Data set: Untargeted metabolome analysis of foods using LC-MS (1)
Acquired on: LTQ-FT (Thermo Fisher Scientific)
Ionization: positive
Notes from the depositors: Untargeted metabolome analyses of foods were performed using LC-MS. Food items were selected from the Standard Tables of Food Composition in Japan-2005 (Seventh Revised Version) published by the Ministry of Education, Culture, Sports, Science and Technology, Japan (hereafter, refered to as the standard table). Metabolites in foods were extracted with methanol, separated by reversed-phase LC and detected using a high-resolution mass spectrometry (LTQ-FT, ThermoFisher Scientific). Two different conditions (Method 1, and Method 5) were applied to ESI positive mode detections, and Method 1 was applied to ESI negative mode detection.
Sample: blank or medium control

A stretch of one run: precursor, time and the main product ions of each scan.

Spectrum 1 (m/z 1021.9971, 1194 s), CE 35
mz: 545.961 678.084 687.016 757.999 766.194 778.197 783.250 789.872 790.475 791.285 869.892 890.179 891.101 1013.251
Int.: 15 6 15 8 15 37 17 66 3 12 7 100 33 18

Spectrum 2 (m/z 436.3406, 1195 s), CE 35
mz: 391.091 417.846
Int.: 100 5

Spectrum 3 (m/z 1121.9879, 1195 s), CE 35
mz: 485.538 501.978 654.228 657.909 658.925 678.124 777.985 779.391 878.001 879.092 890.079 990.106 991.118
Int.: 7 5 4 9 4 6 4 5 17 14 11 100 31

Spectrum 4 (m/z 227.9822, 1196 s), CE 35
mz: 186.881
Int.: 100

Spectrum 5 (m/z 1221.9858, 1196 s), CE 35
mz: 666.281 746.232 766.096 778.035 878.181 879.322 890.088 978.096 979.202 990.113 991.106 1070.053 1090.105 1091.138
Int.: 4 4 10 11 18 9 11 18 10 72 12 4 100 16

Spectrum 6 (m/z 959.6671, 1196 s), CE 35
mz: 887.705 916.603 919.079 923.368
Int.: 30 30 100 17

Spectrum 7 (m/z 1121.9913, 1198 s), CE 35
mz: 442.135 667.372 678.240 766.075 778.181 779.024 790.154 878.057 878.993 890.010 970.055 990.129 991.049
Int.: 4 4 3 5 13 3 10 33 9 29 5 100 24

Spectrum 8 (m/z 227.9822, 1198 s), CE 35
mz: 186.895
Int.: 100

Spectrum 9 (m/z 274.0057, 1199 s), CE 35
mz: 149.174 204.255 214.103 233.157 238.174 240.090 246.099 250.784 253.961 256.084 256.868 258.126 261.887
Int.: 15 17 67 12 11 53 17 11 46 100 13 35 20

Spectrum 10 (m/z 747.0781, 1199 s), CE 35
mz: 589.387 720.949
Int.: 18 100

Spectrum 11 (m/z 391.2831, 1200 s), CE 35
mz: 148.953 149.934 166.827 260.316 262.023 278.893 279.949 334.185 359.881 368.351 371.922 374.654
Int.: 83 81 37 41 16 21 100 14 7 13 3 13

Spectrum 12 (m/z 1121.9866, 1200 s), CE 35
mz: 348.193 635.602 657.057 665.960 766.136 778.167 878.644 879.263 889.790 969.960 989.992 990.884
Int.: 4 17 4 12 12 9 13 5 18 10 100 31
